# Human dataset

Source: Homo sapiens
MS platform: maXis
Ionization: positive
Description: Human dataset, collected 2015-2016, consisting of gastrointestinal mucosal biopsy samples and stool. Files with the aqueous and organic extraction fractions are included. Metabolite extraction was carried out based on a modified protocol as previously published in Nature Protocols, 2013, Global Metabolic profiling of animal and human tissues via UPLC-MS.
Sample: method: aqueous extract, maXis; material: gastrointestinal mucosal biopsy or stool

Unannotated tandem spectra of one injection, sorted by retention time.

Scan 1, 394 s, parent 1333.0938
120.082;76, 129.103;64, 136.077;100, 141.104;25, 185.128;28, 185.170;26, 189.126;56, 226.158;28, 284.126;55, 347.183;40, 684.888;28, 685.125;34, 730.910;34, 913.153;26

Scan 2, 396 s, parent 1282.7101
102.056;27, 110.072;33, 120.083;95, 129.103;87, 136.077;82, 157.136;32, 189.126;35, 226.125;31, 284.128;100, 656.353;27, 684.850;46, 730.906;30, 731.150;29, 912.826;28

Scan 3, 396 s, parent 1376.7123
101.073;42, 110.071;50, 120.083;100, 129.103;61, 136.075;91, 152.057;40, 189.123;85, 216.093;46, 284.125;51, 638.380;37, 656.364;36, 712.896;46, 731.168;39, 1369.515;52

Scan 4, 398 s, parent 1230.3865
110.071;31, 120.080;100, 129.101;56, 136.075;50, 143.117;22, 167.083;21, 189.124;29, 200.101;25, 226.116;21, 284.126;44, 684.850;21, 713.129;22, 731.394;21, 912.488;26

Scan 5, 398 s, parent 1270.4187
120.080;100, 129.100;82, 132.101;24, 136.075;43, 173.130;20, 189.123;38, 201.126;26, 214.156;21, 217.084;23, 284.123;38, 656.574;24, 684.851;21, 731.144;23, 913.152;20

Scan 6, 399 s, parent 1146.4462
110.073;54, 120.079;100, 129.101;73, 136.073;50, 143.118;36, 189.123;27, 191.117;27, 219.109;25, 240.101;28, 284.124;47, 397.214;28, 656.335;25, 656.585;40, 684.619;27

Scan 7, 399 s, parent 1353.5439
110.071;25, 120.080;100, 129.102;39, 136.075;74, 143.114;20, 240.102;20, 264.137;21, 284.127;50, 346.146;19, 347.165;19, 649.345;23, 684.597;19, 730.645;19, 731.165;22

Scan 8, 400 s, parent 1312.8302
110.069;43, 120.080;70, 129.102;100, 136.077;69, 157.128;36, 167.075;35, 183.151;53, 200.106;40, 284.127;59, 625.328;38, 684.608;36, 713.124;40, 731.148;36, 913.123;38

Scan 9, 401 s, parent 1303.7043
110.071;39, 120.079;100, 129.104;73, 136.078;42, 185.128;30, 189.124;41, 201.119;29, 211.147;32, 245.078;26, 284.122;51, 656.592;24, 684.860;30, 731.137;30, 731.405;41

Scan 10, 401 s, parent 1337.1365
120.080;88, 129.102;100, 132.103;41, 136.075;91, 152.059;39, 189.121;40, 200.104;36, 219.117;38, 231.105;34, 284.122;98, 324.125;53, 631.580;35, 656.843;50, 684.607;46

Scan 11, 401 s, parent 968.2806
120.082;67, 129.102;100, 130.064;35, 130.104;21, 136.077;48, 159.091;24, 186.122;21, 201.100;20, 212.108;22, 215.106;21, 237.132;19, 243.128;22, 244.089;23, 357.172;22

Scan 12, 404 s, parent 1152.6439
110.070;34, 120.080;100, 129.101;71, 136.075;78, 173.125;33, 189.128;38, 200.098;31, 226.082;29, 240.137;34, 270.147;34, 284.123;36, 649.353;39, 684.628;36, 812.767;43

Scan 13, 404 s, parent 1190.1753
110.070;38, 120.079;72, 129.102;100, 136.074;48, 169.099;36, 171.113;28, 189.124;39, 200.108;37, 201.125;45, 235.110;33, 284.125;47, 397.211;29, 582.287;33, 684.869;46

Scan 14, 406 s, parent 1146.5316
110.071;45, 120.081;95, 129.104;100, 136.078;71, 141.105;29, 173.129;35, 226.122;44, 226.157;31, 249.123;41, 284.128;56, 324.138;29, 369.201;28, 656.603;37, 780.730;29

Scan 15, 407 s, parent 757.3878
110.074;100, 120.085;74, 129.106;70, 136.081;24, 141.108;16, 159.097;26, 166.067;16, 169.102;24, 185.171;15, 209.110;30, 237.142;20, 270.152;16, 284.137;19, 298.151;16

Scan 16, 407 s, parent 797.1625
110.075;100, 120.085;55, 129.107;75, 136.080;36, 159.097;30, 166.067;16, 171.119;16, 183.118;16, 185.100;18, 185.171;42, 209.109;29, 213.094;20, 213.169;18, 237.140;21

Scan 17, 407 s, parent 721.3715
110.075;100, 120.084;77, 129.107;82, 136.080;55, 159.095;28, 169.103;23, 171.118;21, 181.110;18, 185.172;25, 207.121;20, 209.111;29, 237.140;30, 284.137;18, 298.151;19

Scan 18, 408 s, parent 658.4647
110.075;100, 120.084;73, 129.107;46, 136.080;26, 141.108;23, 156.083;14, 171.121;21, 173.133;15, 181.111;16, 185.172;16, 209.111;25, 216.107;14, 237.134;16, 284.138;15

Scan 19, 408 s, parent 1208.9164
110.076;33, 120.084;100, 129.106;65, 136.078;47, 186.099;21, 189.134;25, 203.112;26, 226.126;36, 244.104;30, 245.085;23, 284.137;64, 649.618;26, 677.862;24, 842.480;22

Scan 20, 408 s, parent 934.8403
110.076;100, 120.086;68, 129.109;83, 136.083;45, 156.084;37, 166.069;30, 186.134;22, 213.097;31, 227.113;26, 237.146;67, 284.139;51, 286.152;29, 350.236;26, 451.289;32

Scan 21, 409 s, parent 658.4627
110.076;100, 120.086;68, 129.107;78, 136.080;46, 156.084;18, 169.104;23, 181.117;27, 185.175;19, 186.134;20, 207.127;17, 209.113;42, 237.143;17, 238.132;18, 298.148;25

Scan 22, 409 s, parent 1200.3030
102.058;39, 104.061;37, 120.087;84, 129.107;44, 136.084;100, 159.095;45, 183.162;36, 187.148;37, 197.131;37, 201.132;43, 213.099;45, 284.141;74, 685.159;37, 804.786;37

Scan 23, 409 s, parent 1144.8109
110.075;51, 120.086;100, 129.106;94, 136.080;76, 143.092;30, 153.106;38, 173.139;31, 191.125;44, 237.145;62, 284.139;42, 360.188;31, 603.124;32, 656.614;33, 842.475;30

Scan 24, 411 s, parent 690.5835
110.073;100, 120.083;79, 129.104;64, 136.079;46, 155.125;18, 159.095;25, 166.063;22, 183.119;17, 185.170;18, 201.125;23, 209.107;30, 209.144;18, 237.140;34, 284.131;22

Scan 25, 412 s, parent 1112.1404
114.053;38, 120.079;78, 129.100;76, 136.075;50, 199.103;43, 201.129;37, 226.152;35, 229.082;68, 231.095;42, 244.094;83, 246.107;42, 357.145;100, 470.228;45, 573.353;35

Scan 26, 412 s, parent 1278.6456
120.079;100, 129.067;29, 129.104;33, 136.076;45, 189.123;29, 211.151;32, 213.157;25, 231.100;24, 244.095;31, 284.124;57, 684.855;26, 685.111;35, 730.655;24, 842.782;24

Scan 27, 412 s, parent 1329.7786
120.079;100, 129.103;41, 136.075;53, 173.128;35, 183.154;37, 185.165;40, 189.122;37, 191.118;36, 274.093;39, 284.126;97, 631.571;39, 649.325;45, 657.101;49, 713.627;35

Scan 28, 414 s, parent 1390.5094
110.072;33, 120.080;37, 121.084;27, 129.103;72, 136.076;100, 138.060;32, 141.100;26, 152.059;26, 171.109;25, 284.126;33, 287.193;26, 383.210;28, 656.835;24, 730.627;28

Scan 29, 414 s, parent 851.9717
102.055;34, 110.071;63, 120.080;95, 127.087;45, 129.102;100, 136.078;95, 159.075;35, 170.058;38, 186.087;44, 187.112;37, 212.114;35, 213.091;58, 215.137;37, 344.146;41

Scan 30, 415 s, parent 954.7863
104.053;30, 110.071;32, 120.082;33, 129.101;32, 136.076;71, 159.093;65, 213.085;63, 230.114;100, 231.097;79, 245.096;65, 248.123;56, 344.162;32, 387.153;28, 413.176;34

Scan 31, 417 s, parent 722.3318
110.070;100, 120.080;77, 129.102;69, 130.105;22, 136.076;58, 159.091;41, 185.092;20, 186.124;25, 201.119;24, 213.086;41, 220.106;20, 237.132;37, 240.131;29, 284.126;20

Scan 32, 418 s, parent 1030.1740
104.051;38, 110.072;34, 120.079;98, 121.090;35, 129.102;37, 159.091;100, 217.079;32, 229.097;39, 245.096;61, 246.176;42, 344.167;50, 347.222;55, 475.283;36, 574.364;41

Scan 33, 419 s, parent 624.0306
393.971;4, 477.988;6, 540.007;14, 558.019;6, 622.030;100

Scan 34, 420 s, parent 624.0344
393.973;5, 455.987;4, 475.992;4, 477.991;7, 540.007;18, 558.016;6, 622.030;100

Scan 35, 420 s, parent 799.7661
110.071;61, 120.080;56, 129.102;100, 136.077;45, 159.090;27, 160.095;22, 173.126;23, 186.127;19, 201.117;18, 213.088;29, 226.151;21, 237.132;27, 240.134;18, 266.151;18

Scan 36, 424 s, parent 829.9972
120.080;86, 129.102;100, 130.064;28, 132.079;25, 136.076;50, 159.091;98, 169.136;23, 171.112;21, 213.088;17, 258.124;19, 299.169;18, 300.158;19, 385.212;17, 644.831;19

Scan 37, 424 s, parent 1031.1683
120.079;70, 129.102;56, 136.077;34, 159.091;100, 169.095;36, 201.095;49, 207.109;33, 230.122;35, 237.134;38, 243.131;34, 244.127;32, 284.120;41, 339.227;31, 747.350;35

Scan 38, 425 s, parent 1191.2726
120.079;71, 129.100;45, 133.060;34, 136.073;35, 187.063;29, 191.100;29, 199.103;30, 216.095;26, 226.077;25, 229.077;36, 244.089;100, 246.106;36, 357.138;40, 470.223;47

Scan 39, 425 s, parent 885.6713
110.068;28, 120.079;80, 129.099;100, 136.074;36, 159.088;68, 185.089;21, 185.160;17, 201.124;29, 209.096;17, 213.085;23, 237.131;21, 240.131;19, 328.174;20, 356.142;17

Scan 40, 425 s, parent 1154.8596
110.069;53, 120.077;56, 129.101;100, 136.073;37, 167.082;54, 171.107;31, 187.058;38, 191.116;35, 258.131;35, 325.173;30, 366.146;36, 741.108;30, 800.905;28, 809.413;38

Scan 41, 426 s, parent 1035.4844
104.051;62, 120.080;99, 129.101;35, 147.113;35, 159.089;100, 244.089;77, 245.091;77, 261.152;36, 344.159;80, 347.224;41, 490.279;83, 542.221;54, 707.310;44, 740.860;47

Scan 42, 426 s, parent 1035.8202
104.052;26, 120.079;52, 129.100;43, 130.062;19, 136.071;24, 159.090;100, 227.096;23, 244.086;28, 245.093;54, 344.156;40, 347.223;24, 431.189;19, 490.277;27, 560.234;18

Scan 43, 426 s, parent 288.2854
106.085;40, 113.084;10, 132.954;9, 139.976;9, 143.021;12, 158.941;10, 163.113;9, 172.010;13, 175.012;10, 185.963;9, 203.898;11, 206.018;9, 233.045;10, 288.283;100

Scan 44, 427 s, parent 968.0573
110.070;35, 120.078;75, 129.099;100, 159.087;67, 187.104;47, 197.120;28, 199.066;31, 213.080;33, 217.123;28, 226.110;34, 243.136;31, 245.125;27, 298.140;29, 476.741;27

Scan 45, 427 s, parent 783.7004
101.066;20, 102.052;22, 120.078;88, 129.101;100, 136.072;48, 153.103;21, 159.089;71, 187.070;25, 187.104;21, 209.095;20, 212.106;20, 213.085;23, 244.129;19, 284.128;22

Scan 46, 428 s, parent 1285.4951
120.080;41, 129.101;33, 136.073;73, 244.089;100, 245.096;25, 246.103;26, 326.163;24, 357.142;59, 357.175;46, 387.139;23, 471.227;23, 654.840;25, 656.810;25, 713.156;25

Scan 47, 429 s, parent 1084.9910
110.071;32, 115.082;31, 120.079;100, 121.083;34, 129.101;74, 173.125;43, 185.128;37, 201.123;35, 277.119;29, 295.184;34, 311.160;30, 328.148;33, 823.516;36, 997.072;30

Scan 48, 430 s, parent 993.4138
110.067;26, 120.080;74, 129.101;100, 132.083;28, 136.076;68, 146.058;30, 159.092;50, 166.063;41, 212.101;29, 213.091;34, 217.129;28, 298.142;28, 300.173;27, 832.946;28

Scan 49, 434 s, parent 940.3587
110.071;47, 120.080;100, 129.102;89, 136.072;56, 159.089;37, 201.124;31, 215.137;29, 216.100;43, 226.118;28, 229.124;27, 292.131;24, 300.167;25, 355.189;23, 716.426;27

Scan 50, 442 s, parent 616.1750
215.114;3, 413.076;3, 498.148;4, 513.174;3, 543.140;3, 555.152;6, 556.161;3, 557.164;44, 557.356;4, 558.019;5, 558.170;17, 559.155;5, 614.187;14, 616.179;100

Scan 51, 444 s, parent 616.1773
498.149;7, 555.167;5, 556.170;2, 557.164;51, 558.165;21, 559.170;6, 614.180;8, 616.177;100

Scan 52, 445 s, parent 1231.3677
120.079;19, 126.058;12, 129.103;31, 183.146;12, 232.090;12, 498.129;12, 498.162;13, 571.174;23, 572.172;15, 598.184;18, 615.174;100, 616.173;67, 617.185;30, 1229.376;18

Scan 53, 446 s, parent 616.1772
498.151;4, 555.168;2, 557.164;44, 558.167;14, 559.172;3, 614.182;8, 616.177;100

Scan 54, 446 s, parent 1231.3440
120.082;7, 183.115;6, 498.144;8, 571.181;19, 572.169;9, 597.154;7, 613.174;13, 614.182;9, 615.169;100, 616.172;65, 617.178;15, 618.198;6, 1229.358;6, 1231.342;38

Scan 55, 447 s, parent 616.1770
498.152;4, 555.170;3, 556.169;2, 557.165;40, 558.167;14, 559.167;3, 614.181;6, 616.178;100

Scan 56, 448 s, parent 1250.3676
129.103;19, 136.075;15, 234.169;14, 341.189;16, 533.285;15, 571.170;23, 614.189;16, 615.167;96, 616.178;100, 617.180;33, 618.184;18, 1231.340;48, 1232.358;47, 1233.354;16

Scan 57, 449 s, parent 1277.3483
120.082;10, 183.148;8, 571.182;22, 572.178;17, 613.175;12, 614.168;9, 615.168;100, 616.170;68, 617.176;18, 1229.356;8, 1231.340;46, 1232.351;32, 1233.345;15, 1234.357;7

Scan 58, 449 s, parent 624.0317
477.988;6, 540.006;13, 558.017;6, 622.030;100

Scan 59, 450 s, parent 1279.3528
120.082;13, 129.103;7, 498.153;7, 557.159;7, 571.179;15, 572.179;7, 614.175;7, 615.170;100, 616.176;91, 617.175;18, 1230.384;8, 1231.340;71, 1232.353;45, 1233.357;23

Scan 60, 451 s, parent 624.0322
393.970;4, 477.991;6, 540.006;13, 558.016;4, 622.028;100

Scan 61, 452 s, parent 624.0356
413.977;4, 455.989;4, 475.993;5, 477.991;9, 540.007;16, 558.016;5, 622.028;100

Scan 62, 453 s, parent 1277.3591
204.088;9, 217.069;9, 571.177;35, 572.175;16, 613.182;18, 614.182;11, 615.171;100, 616.171;76, 617.183;28, 622.037;10, 1213.290;10, 1231.345;50, 1232.344;47, 1233.353;19

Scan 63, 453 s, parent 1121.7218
120.079;100, 129.101;73, 136.075;100, 183.146;65, 244.096;79, 284.190;67, 326.168;85, 454.233;54, 525.263;50, 616.170;68, 794.395;76, 907.494;48, 1091.607;52, 1092.606;51

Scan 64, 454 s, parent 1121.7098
120.081;88, 129.101;80, 136.075;100, 159.091;37, 183.150;67, 204.134;46, 211.146;43, 284.196;36, 314.121;57, 315.128;43, 326.170;53, 616.174;39, 794.410;62, 907.488;35

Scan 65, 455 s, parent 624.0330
393.971;5, 455.985;4, 477.989;7, 540.004;16, 558.015;5, 622.028;100

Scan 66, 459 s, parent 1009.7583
120.081;100, 129.101;62, 136.074;45, 159.097;27, 173.077;35, 183.148;27, 204.135;25, 242.152;44, 244.088;32, 284.200;31, 314.117;27, 315.122;38, 525.266;28, 616.173;26

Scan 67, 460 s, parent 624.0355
393.970;5, 455.988;4, 475.995;5, 477.991;9, 540.004;17, 558.016;6, 622.029;100

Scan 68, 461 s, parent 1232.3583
129.102;25, 133.059;22, 136.073;27, 159.092;31, 168.068;23, 191.119;24, 243.129;22, 397.200;21, 484.244;33, 571.172;23, 615.165;100, 616.174;67, 617.179;31, 1232.352;33

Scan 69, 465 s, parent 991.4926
110.071;35, 120.080;100, 129.101;50, 136.078;49, 159.092;52, 173.126;64, 185.130;49, 213.158;35, 258.102;45, 266.155;44, 284.077;57, 302.081;41, 587.248;39, 772.317;38

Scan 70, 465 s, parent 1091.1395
120.080;92, 171.114;44, 200.102;38, 203.126;40, 243.134;43, 270.145;57, 284.068;48, 292.096;39, 302.081;88, 320.096;45, 415.165;80, 433.176;42, 484.255;100, 644.277;77

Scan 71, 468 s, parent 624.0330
393.970;6, 455.988;5, 475.992;4, 477.989;8, 540.005;17, 558.019;6, 622.029;100

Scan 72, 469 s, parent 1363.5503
136.076;24, 272.168;34, 284.071;28, 302.082;84, 320.090;42, 415.162;54, 416.168;23, 433.175;45, 484.250;100, 485.254;24, 562.215;38, 644.277;31, 761.309;33, 772.339;26

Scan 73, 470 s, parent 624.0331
393.970;4, 477.989;7, 540.005;14, 558.014;6, 622.029;100

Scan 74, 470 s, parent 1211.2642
120.080;50, 129.066;33, 136.078;31, 157.133;31, 185.126;34, 302.080;100, 320.093;33, 415.168;55, 433.173;44, 484.252;64, 544.235;32, 562.225;51, 644.285;38, 761.303;35

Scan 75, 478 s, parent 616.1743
405.752;2, 498.153;5, 543.146;2, 555.161;6, 557.162;45, 558.165;22, 559.162;5, 560.171;2, 614.178;6, 616.175;100

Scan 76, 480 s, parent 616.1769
129.100;2, 436.682;2, 446.339;2, 498.151;6, 499.157;2, 555.162;6, 556.147;3, 557.164;34, 558.033;2, 558.165;13, 559.169;3, 560.164;2, 614.181;6, 616.177;100

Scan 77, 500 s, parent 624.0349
455.989;4, 477.990;7, 540.006;18, 558.015;5, 622.028;100

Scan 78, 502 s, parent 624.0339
477.988;8, 540.005;14, 558.017;6, 622.028;100

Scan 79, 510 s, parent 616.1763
161.124;5, 216.140;6, 233.130;5, 283.017;8, 317.273;6, 429.114;5, 498.147;7, 547.962;6, 551.117;6, 555.173;8, 557.163;45, 558.168;26, 614.183;13, 616.175;100

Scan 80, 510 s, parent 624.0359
393.970;5, 475.994;4, 477.989;6, 540.006;14, 558.016;5, 622.029;100

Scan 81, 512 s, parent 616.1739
185.081;5, 188.092;5, 210.089;5, 260.116;5, 337.267;6, 481.330;5, 543.149;5, 544.147;6, 557.162;35, 558.155;20, 558.173;14, 558.430;5, 614.178;11, 616.176;100

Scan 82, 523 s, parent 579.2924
111.120;11, 123.964;12, 155.009;22, 161.128;11, 163.143;15, 179.056;19, 215.045;11, 216.031;10, 252.931;11, 263.235;12, 317.081;11, 337.269;15, 473.923;11, 577.392;100

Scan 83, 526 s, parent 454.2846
155.007;6, 282.273;20, 313.267;100, 314.271;25

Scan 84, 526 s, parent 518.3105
104.104;40, 146.978;27, 184.070;33, 313.266;29, 314.270;6, 415.211;6, 459.238;100, 460.240;35, 461.246;5, 478.319;5, 479.337;4, 518.312;20

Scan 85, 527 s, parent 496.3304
104.104;20, 124.997;8, 184.070;100, 185.072;6, 313.266;4, 496.327;15

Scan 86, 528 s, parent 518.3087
104.104;47, 146.977;24, 184.069;14, 240.090;4, 313.268;22, 314.267;6, 415.215;5, 459.236;100, 460.240;24, 461.242;5, 478.315;7, 518.310;17

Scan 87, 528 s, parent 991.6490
104.104;14, 184.069;30, 478.316;6, 496.327;100, 497.329;30, 498.332;4, 991.648;14

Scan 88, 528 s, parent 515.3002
104.104;50, 146.977;19, 162.943;6, 184.071;8, 240.094;5, 313.266;27, 314.271;5, 316.950;5, 415.207;6, 459.237;100, 460.237;8, 478.317;15, 485.773;6

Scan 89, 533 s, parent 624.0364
477.989;8, 540.007;16, 558.016;6, 622.030;100

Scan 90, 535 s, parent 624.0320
393.970;5, 455.986;4, 475.994;6, 477.988;8, 540.006;18, 558.014;6, 622.029;100

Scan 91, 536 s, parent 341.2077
112.073;47, 118.078;44, 122.093;100, 128.070;44, 131.082;53, 134.093;81, 161.128;58, 171.112;72, 172.127;59, 175.137;96, 186.128;46, 245.148;67, 290.114;48, 325.221;57
